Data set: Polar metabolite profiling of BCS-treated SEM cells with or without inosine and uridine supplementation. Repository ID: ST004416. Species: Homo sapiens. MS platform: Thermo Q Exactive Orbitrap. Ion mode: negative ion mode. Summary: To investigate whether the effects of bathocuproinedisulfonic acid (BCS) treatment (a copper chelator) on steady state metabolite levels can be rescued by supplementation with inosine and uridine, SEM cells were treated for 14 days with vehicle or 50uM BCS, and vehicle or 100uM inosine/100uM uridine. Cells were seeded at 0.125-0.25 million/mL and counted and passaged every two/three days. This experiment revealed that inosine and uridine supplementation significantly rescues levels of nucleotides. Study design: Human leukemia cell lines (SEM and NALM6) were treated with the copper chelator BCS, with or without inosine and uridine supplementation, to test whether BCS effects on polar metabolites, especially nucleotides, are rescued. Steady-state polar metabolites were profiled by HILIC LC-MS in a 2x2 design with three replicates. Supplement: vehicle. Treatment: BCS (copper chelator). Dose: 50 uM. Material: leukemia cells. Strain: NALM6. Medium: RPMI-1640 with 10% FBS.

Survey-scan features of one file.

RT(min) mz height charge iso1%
6.72 408.059 3.7e5 - -
6.72 325.998 3.5e5 - -
6.72 277.944 3.1e5 - -
6.72 331.067 3.0e5 - -
6.72 465.106 2.6e5 - -
6.72 427.054 2.6e5 - -
6.72 85.004 2.1e5 - -
6.72 383.101 2.1e5 - -
6.72 361.077 2.1e5 - -
6.72 207.031 1.7e5 - -
6.72 821.578 1.5e5 - -
6.72 87.885 1.3e5 - -
6.72 361.058 1.3e5 - -
6.72 207.015 1.2e5 - -
6.72 439.090 1.1e5 - -
6.72 132.869 9.8e4 - -
6.72 135.987 9.7e4 - -
6.74 226.997 1.3e6 - -
6.74 449.074 6.3e5 - -
6.74 394.068 4.8e5 - -
6.74 263.041 2.8e5 - -
6.74 410.075 2.3e5 - -
6.74 178.993 2.1e5 - -
6.74 297.883 2.1e5 - -
6.74 379.088 1.7e5 - -
6.74 345.028 1.2e5 - -
6.74 96.977 1.2e5 - -
6.74 351.058 8.9e4 - -
6.76 413.075 5.2e5 - -
6.76 393.049 2.2e5 - -
6.76 397.080 1.7e5 - -
6.76 476.072 1.7e5 - -
6.76 402.061 1.1e5 - -
6.78 88.004 1.6e6 - -
6.78 167.022 8.4e5 - -
6.78 405.085 5.8e5 - -
6.78 162.042 5.3e5 - -
6.78 378.048 5.3e5 - -
6.78 477.069 5.2e5 - -
6.78 399.095 4.5e5 - -
6.78 820.574 2.7e5 - -
6.78 377.073 2.3e5 - -
6.78 432.083 2.2e5 - -
6.78 267.072 2.1e5 - -
6.78 391.088 2.0e5 - -
6.78 382.052 1.9e5 - -
6.78 409.079 1.6e5 - -
6.78 412.078 1.4e5 - -
6.80 365.053 1.4e6 1 14
6.80 277.037 8.6e5 - -
6.80 351.074 6.1e5 - -
6.80 248.046 3.1e5 - -
6.80 368.088 1.9e5 - -
6.80 448.078 1.9e5 - -
6.80 404.087 1.9e5 - -
6.80 96.009 1.7e5 - -
6.80 475.054 1.2e5 - -
6.82 249.043 1.2e6 - -
6.82 338.078 1.2e6 - -
6.82 366.073 1.1e6 - -
6.82 369.084 6.1e5 - -
6.82 323.079 6.0e5 - -
6.82 433.079 5.8e5 - -
6.82 201.053 5.7e5 - -
6.82 364.055 3.0e5 - -
6.82 276.041 2.7e5 - -
6.82 467.085 2.5e5 - -
6.82 293.069 2.4e5 - -
6.82 365.043 1.9e5 - -
6.82 641.017 1.8e5 - -
6.82 321.064 1.8e5 - -
6.82 230.067 1.6e5 - -
6.82 848.607 1.6e5 - -
6.82 161.047 1.4e5 - -
6.82 202.037 1.3e5 - -
6.84 117.021 8.9e5 - -
6.84 664.119 8.6e5 1 26
6.84 351.038 2.4e5 - -
6.84 397.008 1.5e5 - -
6.84 336.327 1.2e5 - -
6.84 91.022 1.1e5 - -
6.84 90.028 1.1e5 - -
6.86 177.032 1.7e5 - -
6.86 393.981 1.5e5 - -
6.86 274.002 1.2e5 - -
6.88 166.045 1.4e6 - -
6.88 196.055 6.9e5 1 21
6.88 279.068 2.5e5 - -
6.90 308.067 1.8e6 - -
6.90 99.009 1.7e6 - -
6.90 101.005 4.0e5 - -
6.90 606.974 3.0e5 - -
6.90 163.010 2.6e5 - -
6.90 330.047 2.2e5 - -
6.90 363.094 1.9e5 - -
6.90 100.008 1.3e5 - -
6.90 234.062 1.2e5 - -
6.91 163.018 1.2e6 - -
6.91 163.016 4.8e5 - -
6.91 246.047 4.2e5 - -
6.91 212.076 4.1e5 - -
6.91 184.962 2.7e5 - -
6.91 291.083 2.4e5 - -
6.91 351.002 2.2e5 - -
6.91 304.115 2.1e5 - -
6.91 161.027 1.8e5 - -
6.91 138.969 1.5e5 - -
6.91 326.073 1.3e5 - -
6.93 80.965 1.3e6 - -
6.93 299.062 9.7e5 - -
6.93 487.039 8.8e5 1 20
6.93 313.023 8.3e5 - -
6.93 310.067 7.9e5 - -
6.93 329.073 5.6e5 - -
6.93 307.033 4.7e5 - -
6.93 167.046 4.4e5 - -
6.93 185.970 3.0e5 - -
6.93 353.008 2.1e5 - -
6.93 338.974 1.8e5 - -
6.93 441.088 1.7e5 - -
6.95 163.020 1.5e6 - -
6.95 162.969 6.7e5 - -
6.95 515.034 6.2e5 - -
6.95 163.035 5.8e5 - -
6.95 446.990 5.1e5 - -
6.95 106.997 4.4e5 - -
6.95 163.013 3.5e5 - -
6.95 338.051 2.3e5 - -
6.95 199.171 2.3e5 - -
6.97 349.039 1.7e6 - -
6.97 117.021 1.6e6 - -
6.97 242.177 4.0e5 - -
6.97 154.964 3.0e5 - -
6.97 290.057 2.4e5 - -
6.97 73.029 2.2e5 - -
6.97 273.073 2.0e5 - -
6.99 99.009 1.7e6 - -
6.99 134.990 5.5e5 - -
6.99 418.995 4.2e5 - -
6.99 124.989 3.7e5 - -
6.99 179.057 3.6e5 - -
6.99 459.045 3.3e5 - -
6.99 271.067 2.9e5 - -
6.99 135.042 2.6e5 - -
6.99 153.032 2.5e5 - -
6.99 312.172 2.4e5 - -
6.99 558.998 2.1e5 - -
6.99 371.029 2.1e5 - -
6.99 127.021 2.0e5 - -
6.99 135.015 2.0e5 - -
6.99 135.047 1.7e5 - -
6.99 335.205 1.7e5 - -
6.99 83.762 1.4e5 - -
7.01 135.073 9.1e5 - -
7.01 85.010 3.1e5 - -
7.01 247.027 2.5e5 - -
7.01 320.062 2.5e5 - -
7.01 143.109 2.0e5 - -
7.01 416.947 1.8e5 - -
7.03 263.058 1.7e6 - -
7.03 103.008 4.1e5 - -
7.03 157.013 4.0e5 - -
7.03 163.037 3.9e5 - -
7.03 342.021 3.0e5 - -
7.03 353.037 2.1e5 - -
7.03 363.094 1.9e5 - -
7.03 153.994 1.5e5 - -
7.03 84.009 1.1e5 - -
7.03 93.035 9.6e4 - -
7.05 135.036 1.1e6 - -
7.05 163.081 7.0e5 - -
7.05 307.066 6.2e5 - -
7.05 373.062 5.6e5 - -
7.05 103.001 4.2e5 - -
7.05 114.021 3.1e5 - -
7.05 326.188 3.1e5 - -
7.05 315.033 2.9e5 - -
7.05 543.029 2.5e5 - -
7.05 307.189 2.4e5 - -
7.05 203.038 2.4e5 - -
7.05 102.976 2.3e5 - -
7.05 149.047 1.8e5 - -
7.05 76.764 1.8e5 - -
7.05 193.009 1.3e5 - -
7.05 82.030 1.2e5 - -
7.07 189.041 1.2e6 - -
7.07 291.053 9.2e5 - -
7.07 307.030 6.4e5 - -
7.07 76.970 4.1e5 - -
7.07 394.009 3.3e5 - -
7.07 325.058 2.8e5 - -
7.07 175.014 2.3e5 - -
7.07 352.069 2.1e5 - -
7.07 278.048 1.9e5 - -
7.07 310.056 1.9e5 - -
7.07 380.986 1.8e5 - -
7.09 101.005 5.0e5 - -
7.09 86.025 3.7e5 - -
7.09 163.040 3.0e5 - -
7.09 352.094 2.6e5 - -
7.09 354.057 2.5e5 - -
7.09 322.980 2.5e5 - -
7.09 324.099 2.2e5 - -
7.09 85.009 1.9e5 - -
7.09 118.016 1.5e5 - -
7.11 325.095 6.3e5 - -
7.11 169.009 4.1e5 - -
7.13 128.984 3.8e5 - -
7.13 297.153 3.3e5 - -
7.13 190.042 1.5e5 - -
7.13 202.037 1.5e5 - -
7.13 293.069 1.3e5 - -
7.13 137.026 1.1e5 - -
7.15 353.089 9.3e5 - -
7.15 283.264 5.6e5 - -
7.15 185.009 3.5e5 - -
7.15 376.050 2.7e5 - -
7.15 95.980 2.0e5 - -
7.15 81.046 2.0e5 - -
7.15 820.574 1.8e5 - -
7.15 323.026 1.5e5 - -
7.15 131.000 1.1e5 - -
7.16 255.233 1.1e6 1 20
7.16 88.988 4.7e5 - -
7.16 157.125 3.5e5 - -
7.16 189.022 3.3e5 - -
7.16 205.160 2.0e5 - -
7.16 379.088 1.9e5 - -
7.16 266.999 1.6e5 - -
7.16 239.004 1.4e5 - -
7.16 96.977 1.3e5 - -
7.16 290.088 1.3e5 - -
7.16 219.176 9.4e4 - -
7.18 163.083 4.1e5 - -
7.18 295.885 2.0e5 - -
7.18 288.975 1.7e5 - -
7.18 303.974 1.4e5 - -
7.18 83.762 1.3e5 - -
7.20 160.026 4.7e5 - -
7.20 362.053 4.4e5 - -
7.20 100.040 3.9e5 - -
7.20 127.022 2.0e5 - -
7.20 134.990 1.9e5 - -
7.20 275.002 1.8e5 - -
7.20 397.008 1.6e5 - -
7.20 91.022 1.3e5 - -
7.22 166.055 3.7e5 - -
7.22 377.034 2.8e5 - -
7.22 215.978 1.6e5 - -
7.22 315.057 1.5e5 - -
7.22 216.052 1.5e5 - -
7.22 139.005 1.2e5 - -
7.22 338.974 1.1e5 - -
7.22 140.037 1.0e5 - -
7.24 71.014 1.3e6 - -
7.24 123.903 1.8e5 - -
7.24 129.032 1.7e5 - -
7.24 395.045 1.7e5 - -
7.24 381.084 1.6e5 - -
7.24 336.327 1.6e5 - -
7.24 112.014 1.5e5 - -
7.24 102.028 1.5e5 - -
7.24 234.062 1.4e5 - -
7.24 325.041 1.4e5 - -
7.24 74.025 1.3e5 - -
7.24 157.088 1.3e5 - -
7.24 100.988 1.2e5 - -
7.24 137.106 9.2e4 - -
7.26 145.009 1.1e6 - -
7.26 343.052 9.3e5 - -
7.26 341.975 2.4e5 - -
7.26 497.024 1.9e5 - -
7.26 100.986 1.7e5 - -
7.26 324.046 1.4e5 - -
7.28 350.042 6.0e5 - -
7.28 145.007 4.6e5 - -
7.28 293.176 4.0e5 - -
7.28 116.037 1.5e5 - -
7.28 276.041 1.5e5 - -
7.28 161.027 1.5e5 - -
7.28 274.003 1.2e5 - -
7.28 84.009 1.0e5 - -
7.28 380.039 1.0e5 - -
7.28 405.048 8.7e4 - -
7.30 136.864 2.3e5 - -
7.30 361.058 1.8e5 - -
7.30 340.203 1.7e5 - -
7.30 238.979 1.4e5 - -
7.30 115.078 1.3e5 - -
7.32 380.052 5.9e5 - -
7.32 333.027 3.3e5 - -
7.32 367.033 3.0e5 - -
7.32 141.021 2.8e5 - -
7.32 377.053 2.0e5 - -
7.32 339.038 1.8e5 - -
7.32 148.995 1.7e5 - -
7.32 457.190 1.0e5 - -
7.34 353.053 1.7e6 - -
7.34 323.043 1.4e6 - -
7.34 316.036 5.0e5 - -
7.34 331.029 4.0e5 - -
7.34 322.047 3.7e5 - -
7.34 375.998 3.3e5 - -
7.34 318.064 2.5e5 - -
7.34 342.094 2.5e5 - -
7.34 302.052 1.8e5 - -
7.34 363.093 1.7e5 - -
7.34 332.031 1.7e5 - -
7.34 397.043 1.6e5 - -
7.34 465.069 1.5e5 - -
7.36 223.046 1.4e5 - -
7.36 316.117 1.4e5 - -
7.38 71.014 1.9e6 - -
7.38 220.984 2.5e5 - -
7.38 165.021 2.4e5 - -
7.38 352.041 1.9e5 - -
7.40 317.032 1.7e6 1 17
7.40 289.037 1.6e6 1 13
7.40 197.023 7.2e5 - -
7.40 352.057 4.3e5 - -
7.40 134.866 3.5e5 - -
7.40 305.032 3.1e5 - -
7.40 382.052 3.1e5 - -
7.40 323.079 2.0e5 - -
7.40 364.119 1.8e5 - -
7.40 346.058 1.6e5 - -
7.40 440.086 1.3e5 - -
7.40 128.000 1.2e5 - -
7.40 131.000 1.2e5 - -
7.41 256.096 6.6e5 - -
7.41 344.031 5.5e5 - -
7.41 288.041 4.1e5 - -
7.41 421.043 2.9e5 - -
7.41 395.064 2.6e5 - -
7.41 192.989 1.5e5 - -
7.41 406.044 1.0e5 - -
7.43 318.096 1.7e6 1 11
7.43 419.065 2.2e5 - -
7.43 285.025 2.1e5 - -
7.45 439.148 5.9e5 - -
7.45 420.127 5.0e5 - -
7.45 217.049 2.3e5 - -
7.45 439.090 2.2e5 - -
7.47 402.117 9.8e5 1 20
7.47 253.057 2.7e5 - -
7.47 72.017 2.2e5 - -
7.47 373.078 2.1e5 - -
7.47 282.054 1.7e5 - -
7.49 202.974 4.3e5 - -
7.49 166.016 3.2e5 - -
7.49 391.069 3.1e5 - -
7.49 346.031 3.0e5 - -
7.49 395.083 2.4e5 - -
7.49 447.138 2.1e5 - -
7.49 320.051 2.1e5 - -
7.49 78.958 1.7e5 - -
7.51 308.099 1.9e6 1 14
7.51 379.032 7.0e5 - -
7.51 405.067 1.8e5 - -
7.53 144.967 1.7e6 - -
7.53 409.043 5.9e5 - -
7.53 158.995 5.5e5 - -
7.53 432.127 4.0e5 - -
7.53 393.048 3.8e5 - -
7.53 438.094 3.3e5 - -
7.53 378.073 1.3e5 - -
7.55 130.052 1.9e6 - -
7.55 145.004 1.4e6 - -
7.55 324.065 4.4e5 - -
7.55 448.122 4.3e5 - -
7.55 305.015 4.2e5 - -
7.55 376.041 3.1e5 - -
7.55 116.984 3.1e5 - -
7.55 361.022 2.9e5 - -
7.55 170.011 2.9e5 - -
7.55 144.831 2.8e5 - -
7.55 193.036 2.1e5 - -
7.55 264.072 1.9e5 - -
7.55 794.551 1.4e5 - -
7.57 281.051 1.4e6 - -
7.57 175.033 1.0e6 - -
7.57 401.109 2.4e5 - -
7.57 229.036 1.6e5 - -
7.59 175.016 1.4e6 - -
7.59 219.051 1.1e6 - -
7.59 331.555 4.2e5 - -
7.59 222.992 3.5e5 - -
7.59 72.993 3.3e5 - -
7.59 226.991 3.1e5 - -
7.59 100.012 3.1e5 - -
7.59 214.013 2.6e5 - -
7.59 378.037 2.2e5 - -
7.59 366.071 1.7e5 - -
7.61 88.040 1.3e6 - -
7.61 132.869 7.2e5 - -
7.63 130.063 1.1e6 - -
7.63 216.037 4.0e5 - -
7.64 196.986 8.0e5 - -
7.64 329.032 6.7e5 - -
7.64 231.063 6.3e5 - -
